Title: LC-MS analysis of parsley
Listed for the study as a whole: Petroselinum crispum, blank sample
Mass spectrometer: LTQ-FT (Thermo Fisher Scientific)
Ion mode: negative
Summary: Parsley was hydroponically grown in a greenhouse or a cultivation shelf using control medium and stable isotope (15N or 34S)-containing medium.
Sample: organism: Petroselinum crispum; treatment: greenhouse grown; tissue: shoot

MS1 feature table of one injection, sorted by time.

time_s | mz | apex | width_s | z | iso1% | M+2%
2467 | 759.3088 | 3.3e4 | 18 | 1 | 36 | -
2467 | 431.1926 | 1.9e4 | 16 | 1 | 18 | -
2469 | 561.1827 | 3.7e4 | 16 | 1 | 25 | -
2469 | 525.2194 | 3.3e4 | 19 | - | - | -
2469 | 587.1622 | 2.3e4 | 23 | 1 | 24 | -
2471 | 629.2452 | 8.5e4 | 16 | 1 | 34 | -
2471 | 471.2450 | 7.0e4 | 16 | 1 | 17 | -
2471 | 365.1820 | 4.9e4 | 14 | 1 | 15 | -
2471 | 565.2504 | 4.1e4 | 29 | 1 | 27 | -
2474 | 503.1775 | 4.9e4 | 16 | 1 | 21 | -
2474 | 385.1143 | 3.4e4 | 22 | - | - | -
2474 | 971.4339 | 2.1e4 | 18 | 1 | 56 | -
2474 | 581.5814 | 1.8e4 | 20 | - | - | -
2476 | 411.0935 | 6.2e4 | 7 | - | - | -
2476 | 723.1773 | 3.9e4 | 18 | 1 | 35 | -
2476 | 973.4494 | 2.7e4 | 11 | 1 | 61 | -
2478 | 519.1146 | 2.7e4 | 18 | - | - | -
2478 | 485.2242 | 2.0e4 | 16 | - | - | -
2478 | 785.3444 | 1.8e4 | 15 | 1 | 41 | -
2480 | 631.2608 | 6.3e4 | 13 | 1 | 33 | -
2480 | 875.3189 | 5.5e4 | 13 | 1 | 43 | 8
2480 | 613.2142 | 3.0e4 | 15 | 1 | 36 | -
2483 | 497.2243 | 3.2e4 | 20 | 1 | 25 | -
2483 | 733.2194 | 2.4e4 | 17 | - | - | -
2483 | 277.1296 | 2.0e4 | 17 | - | - | -
2485 | 715.2455 | 5.1e4 | 17 | 1 | 33 | -
2485 | 758.2599 | 1.8e4 | 22 | 1 | 27 | -
2487 | 823.1933 | 7.4e4 | 17 | 1 | 39 | 12
2487 | 750.1885 | 2.6e4 | 17 | 1 | 28 | -
2487 | 623.1981 | 2.5e4 | 22 | - | - | -
2487 | 679.2818 | 2.4e4 | 20 | 1 | 28 | -
2487 | 959.3391 | 2.3e4 | 15 | 1 | 44 | -
2487 | 481.1931 | 2.2e4 | 17 | - | - | -
2487 | 519.2451 | 1.8e4 | 29 | 1 | 31 | -
2489 | 643.2245 | 7.7e4 | 15 | 1 | 30 | 7
2489 | 785.2502 | 1.8e4 | 18 | - | - | -
2491 | 841.2038 | 5.8e4 | 13 | 1 | 41 | 11
2491 | 757.2558 | 4.8e4 | 22 | - | - | -
2491 | 487.1461 | 3.9e4 | 20 | - | - | -
2491 | 631.1882 | 2.6e4 | 31 | 1 | 30 | -
2491 | 829.2784 | 2.4e4 | 22 | 1 | 49 | -
2491 | 657.2398 | 2.0e4 | 13 | 1 | 27 | -
2493 | 338.0884 | 9.1e4 | 22 | 1 | 15 | -
2493 | 561.2193 | 6.0e4 | 13 | 1 | 20 | -
2493 | 781.1466 | 4.4e4 | 18 | - | - | -
2493 | 417.1770 | 3.1e4 | 20 | 1 | 22 | -
2493 | 737.2872 | 2.9e4 | 13 | 1 | 35 | -
2493 | 963.4072 | 2.8e4 | 13 | - | - | -
2493 | 683.3132 | 2.7e4 | 16 | 1 | 36 | -
2493 | 791.2617 | 2.0e4 | 16 | 1 | 36 | -
2493 | 387.1663 | 1.8e4 | 26 | - | - | -
2495 | 833.3447 | 7.9e4 | 13 | 1 | 45 | -
2495 | 741.2609 | 6.8e4 | 15 | 1 | 32 | -
2495 | 373.1871 | 3.2e4 | 16 | 1 | 27 | -
2495 | 877.3350 | 3.2e4 | 13 | 1 | 44 | -
2495 | 807.3295 | 3.1e4 | 13 | 1 | 27 | -
2495 | 754.2564 | 3.1e4 | 13 | 1 | 33 | -
2495 | 847.3241 | 2.4e4 | 18 | 1 | 41 | -
2495 | 763.3393 | 2.2e4 | 22 | 1 | 38 | -
2495 | 903.3141 | 2.0e4 | 15 | - | - | -
2495 | 761.2662 | 1.9e4 | 20 | 1 | 41 | -
2498 | 325.0932 | 6.9e4 | 20 | 1 | 16 | -
2498 | 873.3028 | 5.2e4 | 31 | 1 | 45 | -
2498 | 629.2088 | 3.7e4 | 18 | 1 | 36 | -
2498 | 925.3933 | 2.2e4 | 15 | 1 | 53 | -
2498 | 1033.4337 | 2.1e4 | 20 | 1 | 61 | -
2498 | 779.2766 | 2.1e4 | 20 | 1 | 31 | -
2500 | 927.3141 | 3.0e4 | 16 | 1 | 49 | -
2500 | 335.1713 | 2.9e4 | 15 | - | - | -
2500 | 475.1726 | 2.2e4 | 13 | - | - | -
2500 | 751.3396 | 2.0e4 | 11 | 1 | 36 | -
2500 | 800.2972 | 2.0e4 | 13 | 1 | 42 | -
2502 | 879.3864 | 5.6e4 | 15 | 1 | 46 | 24
2502 | 923.3768 | 4.9e4 | 15 | 1 | 45 | -
2502 | 539.2349 | 3.2e4 | 15 | 1 | 25 | -
2502 | 607.2614 | 2.8e4 | 20 | 1 | 27 | -
2502 | 797.3816 | 2.4e4 | 11 | - | - | -
2502 | 723.3079 | 2.3e4 | 13 | 1 | 32 | -
2502 | 526.2124 | 2.0e4 | 39 | - | - | -
2504 | 787.3026 | 7.9e4 | 13 | 1 | 34 | 9
2504 | 375.1664 | 4.0e4 | 20 | 1 | 15 | -
2504 | 581.6018 | 2.1e4 | 39 | - | - | -
2504 | 893.3655 | 2.0e4 | 20 | 1 | 38 | -
2504 | 650.0234 | 2.0e4 | 30 | - | - | -
2507 | 769.3495 | 9.0e4 | 11 | 1 | 36 | -
2507 | 973.3555 | 7.5e4 | 13 | 1 | 42 | 14
2507 | 511.1463 | 5.4e4 | 15 | 1 | 24 | -
2507 | 875.3946 | 4.0e4 | 11 | 1 | 32 | 17
2507 | 440.1856 | 3.5e4 | 8 | 1 | 22 | -
2507 | 853.3713 | 3.5e4 | 32 | 1 | 41 | -
2507 | 877.3710 | 2.4e4 | 17 | - | - | -
2507 | 581.5831 | 2.4e4 | 15 | - | - | -
2507 | 855.3509 | 2.2e4 | 17 | 1 | 49 | -
2507 | 263.0928 | 2.1e4 | 17 | - | - | -
2507 | 650.0016 | 2.1e4 | 13 | - | - | -
2507 | 524.1989 | 2.0e4 | 15 | - | - | -
2509 | 799.3032 | 7.5e4 | 13 | 1 | 34 | -
2509 | 307.1402 | 7.0e4 | 17 | 1 | 14 | -
2509 | 979.3665 | 3.8e4 | 13 | 1 | 48 | -
2511 | 525.2193 | 3.0e4 | 19 | - | - | -
2511 | 857.3092 | 2.2e4 | 19 | 1 | 45 | -
2511 | 951.3343 | 1.9e4 | 11 | 1 | 54 | -
2511 | 923.4126 | 1.8e4 | 13 | 1 | 45 | -
2513 | 639.2508 | 3.3e4 | 13 | 1 | 25 | -
2513 | 879.3701 | 2.6e4 | 8 | - | - | -
2513 | 423.1300 | 2.5e4 | 19 | - | - | -
2513 | 777.2821 | 2.1e4 | 13 | 1 | 40 | -
2515 | 337.0932 | 9.0e4 | 23 | 1 | 15 | -
2515 | 579.1935 | 6.3e4 | 13 | 1 | 24 | -
2515 | 653.3025 | 3.5e4 | 17 | 1 | 35 | -
2515 | 463.1250 | 3.3e4 | 17 | 1 | 19 | -
2515 | 723.3648 | 2.7e4 | 13 | 1 | 39 | -
2515 | 1035.4485 | 2.3e4 | 15 | 1 | 41 | -
2515 | 811.2878 | 1.8e4 | 13 | - | - | -
2515 | 613.9023 | 1.8e4 | 37 | - | - | -
2517 | 473.1668 | 5.6e4 | 15 | 1 | 22 | -
2517 | 504.1516 | 3.4e4 | 32 | 1 | 27 | -
2517 | 515.1773 | 2.5e4 | 15 | - | - | -
2517 | 499.2399 | 2.5e4 | 17 | 1 | 26 | -
2517 | 819.3294 | 2.1e4 | 11 | 1 | 39 | -
2519 | 569.2241 | 6.3e4 | 15 | 1 | 27 | -
2519 | 545.2244 | 2.5e4 | 17 | - | - | -
2519 | 691.3182 | 2.3e4 | 13 | 1 | 40 | -
2519 | 645.2037 | 2.0e4 | 19 | 1 | 37 | -
2519 | 453.2345 | 2.0e4 | 15 | - | - | -
2522 | 761.3237 | 3.7e4 | 17 | 1 | 35 | -
2522 | 787.2669 | 1.9e4 | 19 | 1 | 35 | -
2524 | 393.1769 | 8.5e4 | 15 | 1 | 19 | -
2524 | 679.1518 | 8.2e4 | 15 | 1 | 37 | -
2524 | 465.2345 | 7.1e4 | 15 | 1 | 19 | -
2524 | 863.3193 | 4.0e4 | 24 | 1 | 47 | -
2524 | 681.1673 | 3.2e4 | 17 | 1 | 42 | -
2524 | 765.2822 | 3.1e4 | 13 | 1 | 37 | -
2524 | 837.3397 | 2.8e4 | 13 | 1 | 42 | -
2524 | 1025.3129 | 2.3e4 | 13 | 1 | 61 | -
2524 | 369.1194 | 1.9e4 | 21 | - | - | -
2524 | 521.2242 | 1.8e4 | 15 | - | - | -
2526 | 431.1926 | 3.8e4 | 18 | 1 | 23 | -
2526 | 445.1718 | 2.9e4 | 15 | 1 | 30 | -
2526 | 715.2456 | 2.5e4 | 18 | 1 | 36 | -
2526 | 581.5813 | 2.4e4 | 20 | - | - | -
2526 | 526.1933 | 2.4e4 | 8 | - | - | -
2526 | 743.2037 | 2.3e4 | 13 | 1 | 26 | -
2526 | 589.2504 | 1.8e4 | 18 | 1 | 35 | -
2528 | 833.3081 | 8.3e4 | 18 | 1 | 34 | -
2528 | 489.2377 | 7.1e4 | 13 | 1 | 20 | -
2528 | 655.1517 | 6.5e4 | 14 | 1 | 32 | -
2528 | 491.1774 | 5.3e4 | 18 | 1 | 21 | -
2528 | 785.2502 | 4.9e4 | 18 | 1 | 30 | -
2528 | 981.2515 | 3.4e4 | 13 | 1 | 48 | -
2528 | 519.1611 | 2.3e4 | 24 | - | - | -
2528 | 593.2816 | 2.1e4 | 26 | 1 | 30 | -
2528 | 889.2611 | 1.9e4 | 18 | - | - | -
2530 | 515.2713 | 4.2e4 | 14 | 1 | 20 | -
2530 | 1127.3094 | 2.4e4 | 14 | 1 | 41 | 17
2530 | 546.1292 | 2.2e4 | 14 | - | - | -
2530 | 519.2450 | 1.9e4 | 31 | - | - | -
2530 | 809.2874 | 1.8e4 | 20 | 1 | 33 | -
2530 | 891.3501 | 1.8e4 | 21 | - | - | -
2532 | 979.3663 | 6.6e4 | 16 | 1 | 47 | -
2532 | 565.2504 | 5.8e4 | 25 | 1 | 27 | -
2532 | 835.3248 | 3.7e4 | 18 | 1 | 45 | -
2532 | 969.4179 | 2.9e4 | 14 | 1 | 52 | -
2532 | 650.0131 | 2.3e4 | 29 | - | - | -
2532 | 1071.3575 | 2.3e4 | 12 | 1 | 43 | -
2532 | 1035.3188 | 2.2e4 | 18 | 1 | 69 | -
2532 | 543.2087 | 2.0e4 | 18 | - | - | -
2532 | 399.0936 | 1.9e4 | 24 | - | - | -
2532 | 567.2086 | 1.8e4 | 16 | - | - | -
2535 | 593.2090 | 6.4e4 | 39 | 1 | 33 | -
2538 | 981.3830 | 6.9e4 | 14 | 1 | 38 | -
2538 | 549.2193 | 3.6e4 | 22 | 1 | 27 | -
2538 | 971.4334 | 3.5e4 | 16 | 1 | 62 | -
2538 | 433.2083 | 2.8e4 | 16 | 1 | 17 | -
2538 | 581.5942 | 2.8e4 | 35 | - | - | -
2538 | 579.1361 | 2.5e4 | 14 | - | - | -
2540 | 879.3872 | 3.7e4 | 18 | 1 | 54 | -
2540 | 642.3064 | 2.2e4 | 40 | - | - | -
2542 | 545.2245 | 8.3e4 | 15 | 1 | 26 | -
2542 | 373.1870 | 4.3e4 | 8 | 1 | 17 | -
2542 | 881.4029 | 3.6e4 | 13 | 1 | 39 | -
2542 | 584.1625 | 3.0e4 | 24 | - | - | -
2542 | 861.4346 | 2.6e4 | 18 | 1 | 36 | -
2542 | 797.3448 | 2.4e4 | 13 | 1 | 37 | -
2542 | 941.2927 | 2.0e4 | 13 | - | - | -
2544 | 493.1929 | 9.0e4 | 12 | 1 | 15 | -
2544 | 469.1356 | 6.4e4 | 12 | 1 | 24 | -
2544 | 651.2505 | 6.3e4 | 12 | 1 | 30 | -
2544 | 423.1301 | 4.3e4 | 15 | 1 | 20 | -
2544 | 381.1923 | 3.5e4 | 18 | 1 | 25 | -
2544 | 697.1623 | 2.2e4 | 27 | - | - | -
2544 | 1035.4488 | 1.9e4 | 18 | 1 | 39 | -
2544 | 353.1820 | 1.8e4 | 15 | - | - | -
2546 | 613.2144 | 2.2e4 | 12 | - | - | -
2546 | 535.1826 | 2.2e4 | 12 | 1 | 31 | -
2546 | 977.3508 | 1.9e4 | 15 | 1 | 52 | -
2546 | 841.3135 | 1.9e4 | 12 | 1 | 45 | -
2548 | 819.2933 | 6.1e4 | 13 | 1 | 37 | -
2548 | 709.1625 | 4.9e4 | 13 | 1 | 28 | -
2548 | 871.3247 | 4.3e4 | 15 | 1 | 50 | -
2548 | 843.2575 | 3.5e4 | 15 | 1 | 40 | -
2548 | 581.5668 | 3.3e4 | 12 | - | - | -
2548 | 526.1818 | 3.1e4 | 11 | - | - | -
2548 | 501.1622 | 3.1e4 | 27 | - | - | -
2548 | 499.2402 | 2.7e4 | 11 | - | - | -
2548 | 707.2931 | 2.5e4 | 11 | - | - | -
2548 | 480.4283 | 2.4e4 | 15 | - | - | -
2548 | 453.2348 | 2.0e4 | 15 | - | - | -
2550 | 641.3035 | 8.1e4 | 40 | - | - | -
2550 | 877.3717 | 5.2e4 | 17 | 1 | 47 | -
2550 | 893.3092 | 3.3e4 | 13 | 1 | 50 | -
2550 | 721.2937 | 2.2e4 | 27 | - | - | -
2550 | 765.3193 | 2.0e4 | 13 | - | - | -
2552 | 659.2200 | 9.1e4 | 15 | 1 | 29 | 7
2552 | 1035.2634 | 7.2e4 | 13 | 1 | 53 | -
2552 | 1015.3682 | 4.7e4 | 13 | 1 | 58 | -
2552 | 781.2199 | 3.9e4 | 20 | 1 | 38 | -
2552 | 477.1407 | 2.8e4 | 13 | - | - | -
2552 | 633.2412 | 2.7e4 | 23 | - | - | -
2552 | 1107.3207 | 2.6e4 | 16 | 1 | 66 | -
2552 | 1195.3737 | 2.5e4 | 9 | - | - | -
2555 | 325.0849 | 4.7e4 | 21 | 1 | 24 | -
2555 | 959.3409 | 3.6e4 | 21 | 1 | 42 | -
2555 | 650.0127 | 3.5e4 | 9 | - | - | -
2555 | 526.2066 | 3.3e4 | 27 | - | - | -
2555 | 777.3198 | 3.1e4 | 11 | 1 | 33 | -
2555 | 863.4297 | 2.9e4 | 27 | 1 | 39 | -
2555 | 713.3035 | 2.8e4 | 23 | 1 | 38 | -
2555 | 736.6792 | 2.7e4 | 23 | - | - | -
2555 | 1111.3889 | 2.0e4 | 14 | 1 | 76 | -
2555 | 850.0066 | 2.0e4 | 42 | - | - | -
2555 | 1187.3673 | 1.9e4 | 9 | - | - | -
2557 | 373.1874 | 7.6e4 | 23 | 1 | 24 | -
2557 | 861.2834 | 5.8e4 | 16 | 1 | 50 | -
2557 | 417.1773 | 4.4e4 | 27 | 1 | 20 | -
2557 | 835.3621 | 3.8e4 | 16 | 1 | 24 | -
2557 | 581.5870 | 3.4e4 | 36 | - | - | -
2557 | 1023.2641 | 3.0e4 | 18 | 1 | 47 | -
2557 | 1381.2132 | 2.6e4 | 41 | - | - | -
2557 | 419.1929 | 2.6e4 | 29 | - | - | -
2557 | 673.1766 | 2.3e4 | 25 | 1 | 36 | -
2557 | 629.1924 | 2.1e4 | 21 | - | - | -
2557 | 1007.3640 | 2.1e4 | 18 | - | - | -
2559 | 1069.3795 | 9.3e4 | 14 | 1 | 43 | -
2559 | 845.3467 | 8.6e4 | 14 | 1 | 35 | -
2559 | 923.3208 | 7.7e4 | 14 | 1 | 42 | 15
2559 | 325.0977 | 6.4e4 | 21 | - | - | -
2559 | 815.2627 | 5.3e4 | 18 | 1 | 36 | -
2559 | 581.5759 | 4.6e4 | 14 | - | - | -
2559 | 130.2414 | 3.6e4 | 18 | - | - | -
2559 | 526.1978 | 3.3e4 | 21 | - | - | -
2559 | 1021.3204 | 2.5e4 | 31 | 1 | 52 | -
2559 | 613.8914 | 2.5e4 | 26 | - | - | -
2559 | 751.3045 | 2.4e4 | 16 | - | - | -
2559 | 545.1889 | 2.3e4 | 16 | - | - | -
2559 | 480.4419 | 2.2e4 | 14 | - | - | -
2559 | 867.2214 | 1.8e4 | 11 | - | - | -
2561 | 651.1613 | 6.0e4 | 18 | 1 | 29 | -
2561 | 1051.2965 | 4.8e4 | 21 | 1 | 60 | -
2561 | 652.2109 | 2.9e4 | 18 | - | - | -
2561 | 651.2187 | 2.6e4 | 21 | 1 | 31 | -
2561 | 651.2229 | 2.5e4 | 21 | 1 | 28 | -
2561 | 704.1053 | 2.2e4 | 25 | 1 | 36 | -
2561 | 736.6637 | 2.1e4 | 26 | - | - | -
2561 | 685.3301 | 1.9e4 | 14 | - | - | -
2564 | 841.2421 | 9.6e4 | 14 | 1 | 51 | -
2564 | 515.1415 | 6.3e4 | 16 | 1 | 23 | -
2564 | 325.0867 | 3.9e4 | 21 | 1 | 29 | -
2564 | 649.9830 | 3.4e4 | 20 | - | - | -
2564 | 841.2061 | 3.2e4 | 12 | 1 | 45 | 28
2564 | 891.2580 | 2.6e4 | 14 | - | - | -
2564 | 565.1573 | 2.3e4 | 13 | - | - | -
2564 | 1167.3083 | 2.2e4 | 14 | - | - | -
2566 | 857.2735 | 8.7e4 | 14 | 1 | 40 | -
2566 | 757.2569 | 4.4e4 | 31 | 1 | 35 | -
2566 | 843.2939 | 4.2e4 | 14 | 1 | 42 | -
2566 | 779.3139 | 4.1e4 | 11 | 1 | 40 | -
2566 | 861.2108 | 3.6e4 | 18 | 1 | 28 | -
2566 | 949.2994 | 3.1e4 | 15 | 1 | 64 | -
2566 | 427.1980 | 2.8e4 | 15 | - | - | -
2566 | 805.3149 | 2.7e4 | 18 | 1 | 50 | -
2566 | 859.3616 | 2.2e4 | 11 | - | - | -
2566 | 689.1491 | 2.0e4 | 21 | - | - | -
2568 | 783.3120 | 7.0e4 | 15 | 1 | 28 | -
2568 | 531.1729 | 5.4e4 | 15 | - | - | -
2568 | 965.2582 | 4.9e4 | 13 | 1 | 41 | -
2568 | 871.2521 | 4.6e4 | 22 | 1 | 35 | -
2568 | 833.3093 | 4.2e4 | 15 | 1 | 50 | -
2568 | 650.0039 | 3.4e4 | 28 | - | - | -
2568 | 480.4452 | 2.2e4 | 13 | - | - | -
2568 | 735.2256 | 2.2e4 | 13 | 1 | 33 | -
2568 | 717.2621 | 1.8e4 | 26 | - | - | -
2571 | 457.2117 | 8.1e4 | 15 | - | - | -
2571 | 663.1935 | 7.7e4 | 12 | 1 | 27 | -
2571 | 883.2882 | 5.7e4 | 15 | 1 | 43 | 16
2571 | 919.3105 | 4.5e4 | 24 | 1 | 49 | -
2571 | 861.4130 | 3.0e4 | 15 | 1 | 54 | -
2571 | 873.2693 | 2.5e4 | 10 | - | - | -
2571 | 639.1577 | 2.4e4 | 13 | - | - | -
2571 | 873.3768 | 1.8e4 | 24 | - | - | -
2571 | 1153.3077 | 1.7e4 | 10 | 1 | 79 | -
2573 | 697.2352 | 8.0e4 | 14 | 1 | 37 | -
2573 | 719.2774 | 5.3e4 | 10 | 1 | 31 | -
2573 | 897.2307 | 4.0e4 | 12 | 1 | 43 | -
2573 | 557.1884 | 3.4e4 | 14 | 1 | 18 | -
2573 | 767.2788 | 2.9e4 | 12 | 1 | 31 | -
2573 | 619.2250 | 2.6e4 | 12 | - | - | -
2573 | 454.1724 | 2.6e4 | 15 | - | - | -
2573 | 977.3685 | 2.1e4 | 14 | 1 | 60 | -
2573 | 526.1908 | 1.9e4 | 19 | - | - | -
2573 | 500.1783 | 1.8e4 | 17 | - | - | -
2574 | 547.1677 | 3.1e4 | 16 | 1 | 21 | -
2574 | 341.1244 | 3.0e4 | 8 | - | - | -
2576 | 875.3920 | 4.2e4 | 10 | 1 | 47 | -
2576 | 827.2041 | 4.2e4 | 12 | 1 | 31 | -
2576 | 667.2246 | 4.1e4 | 16 | 1 | 38 | -
2576 | 857.1999 | 3.5e4 | 12 | 1 | 41 | -
2576 | 841.3500 | 3.2e4 | 12 | 1 | 39 | -
2576 | 1011.4658 | 2.6e4 | 12 | 1 | 53 | -
2576 | 715.2462 | 2.0e4 | 23 | 1 | 41 | -
2576 | 393.1771 | 1.8e4 | 18 | - | - | -
2578 | 651.2674 | 4.5e4 | 14 | 1 | 38 | -
2578 | 441.1770 | 2.9e4 | 14 | - | - | -
2578 | 545.2247 | 2.3e4 | 23 | - | - | -
2578 | 1049.4088 | 1.8e4 | 14 | 1 | 63 | -
2580 | 695.2194 | 9.4e4 | 16 | 1 | 36 | -
2580 | 783.2355 | 6.7e4 | 12 | 1 | 35 | -
2580 | 549.2197 | 5.1e4 | 22 | 1 | 28 | -
2580 | 957.2515 | 3.3e4 | 14 | 1 | 51 | -
2580 | 1005.3101 | 3.0e4 | 14 | 1 | 38 | 14
2580 | 753.2253 | 2.7e4 | 14 | 1 | 36 | -
2580 | 1173.2951 | 1.9e4 | 12 | 1 | 48 | -
2582 | 337.0932 | 7.9e4 | 22 | 1 | 17 | -
2582 | 341.1246 | 6.3e4 | 10 | 1 | 15 | -
2582 | 613.2143 | 4.1e4 | 14 | 1 | 35 | -
2582 | 833.3451 | 4.1e4 | 16 | 1 | 46 | -
2582 | 749.1935 | 3.7e4 | 14 | 1 | 38 | -
2582 | 631.2611 | 3.2e4 | 12 | 1 | 24 | -
2582 | 649.2354 | 3.0e4 | 14 | 1 | 34 | -
2582 | 387.1300 | 2.8e4 | 14 | - | - | -
2582 | 345.1559 | 2.7e4 | 16 | - | - | -
2582 | 526.2105 | 2.1e4 | 25 | - | - | -
2582 | 559.2978 | 2.0e4 | 14 | 1 | 32 | -
2584 | 809.2875 | 2.6e4 | 21 | 1 | 40 | -
2584 | 1007.3616 | 2.5e4 | 14 | 1 | 34 | -
2584 | 581.6040 | 2.4e4 | 21 | - | - | -
2584 | 837.3769 | 2.1e4 | 14 | 1 | 56 | -
2584 | 655.2822 | 2.0e4 | 12 | - | - | -
2586 | 593.2818 | 4.2e4 | 21 | 1 | 34 | -
2586 | 663.2870 | 4.1e4 | 15 | 1 | 35 | -
2586 | 517.1201 | 2.8e4 | 19 | - | - | -
2586 | 803.3346 | 2.5e4 | 15 | 1 | 60 | -
2586 | 650.0275 | 2.1e4 | 25 | - | - | -
2589 | 688.2246 | 4.9e4 | 11 | - | - | -
2591 | 973.4496 | 5.9e4 | 15 | 1 | 47 | 13
2591 | 454.1658 | 5.0e4 | 13 | 1 | 24 | -
2591 | 629.2452 | 3.2e4 | 17 | 1 | 31 | -
2591 | 405.1771 | 2.4e4 | 13 | - | - | -
2591 | 1137.2948 | 2.4e4 | 21 | 1 | 54 | -
2593 | 771.1987 | 4.3e4 | 23 | 1 | 32 | -
2593 | 1095.4864 | 3.7e4 | 9 | 1 | 41 | 13
2593 | 617.2090 | 2.6e4 | 13 | - | - | -
2593 | 581.5934 | 2.5e4 | 13 | - | - | -
2593 | 526.2031 | 2.5e4 | 58 | - | - | -
2593 | 1143.3412 | 2.0e4 | 15 | - | - | -
2593 | 1005.3815 | 1.9e4 | 13 | 1 | 53 | -
2593 | 955.2715 | 1.9e4 | 15 | 1 | 48 | -
2595 | 881.4023 | 2.5e4 | 17 | 1 | 45 | 24
2595 | 435.1302 | 2.3e4 | 19 | 1 | 17 | -
2600 | 969.4190 | 6.7e4 | 19 | 1 | 44 | 15
2600 | 591.2661 | 5.4e4 | 32 | 1 | 27 | -
2600 | 529.1570 | 2.0e4 | 21 | 1 | 31 | -
2600 | 645.2042 | 2.0e4 | 19 | 1 | 42 | -
2600 | 567.2659 | 1.9e4 | 13 | - | - | -
2602 | 697.3650 | 8.1e4 | 13 | 1 | 33 | 6
2602 | 688.2248 | 4.4e4 | 12 | 1 | 46 | -
2602 | 734.2296 | 4.1e4 | 12 | 1 | 36 | -
2602 | 651.2505 | 2.7e4 | 15 | 1 | 32 | -
2602 | 931.2886 | 2.6e4 | 13 | 1 | 45 | -
2602 | 535.1828 | 2.2e4 | 15 | - | - | -
2602 | 613.8958 | 1.8e4 | 45 | - | - | -
2604 | 517.1568 | 4.4e4 | 21 | 1 | 23 | -
2604 | 637.1417 | 2.7e4 | 19 | 1 | 31 | -
2604 | 581.5765 | 2.6e4 | 32 | - | - | -
2604 | 1001.2783 | 2.0e4 | 15 | 1 | 42 | -
2606 | 847.3248 | 6.9e4 | 17 | 1 | 41 | -
2606 | 1027.4028 | 5.9e4 | 15 | 1 | 55 | 13
2606 | 1011.4652 | 3.5e4 | 13 | 1 | 55 | -
2606 | 347.1715 | 3.3e4 | 15 | - | - | -
2606 | 377.1820 | 2.6e4 | 15 | - | - | -
2606 | 1199.3325 | 2.0e4 | 10 | 1 | 55 | -
2606 | 528.1664 | 1.9e4 | 15 | - | - | -
2606 | 809.3815 | 1.8e4 | 10 | 1 | 51 | -
2608 | 545.1883 | 9.0e4 | 14 | 1 | 26 | -
2608 | 383.1352 | 7.7e4 | 14 | 1 | 15 | -
2608 | 547.2039 | 5.5e4 | 25 | - | - | -
2608 | 825.2101 | 2.9e4 | 14 | 1 | 28 | -
2608 | 581.6112 | 2.3e4 | 28 | - | - | -
2608 | 526.2206 | 2.2e4 | 15 | - | - | -
2608 | 855.3879 | 2.0e4 | 17 | - | - | -
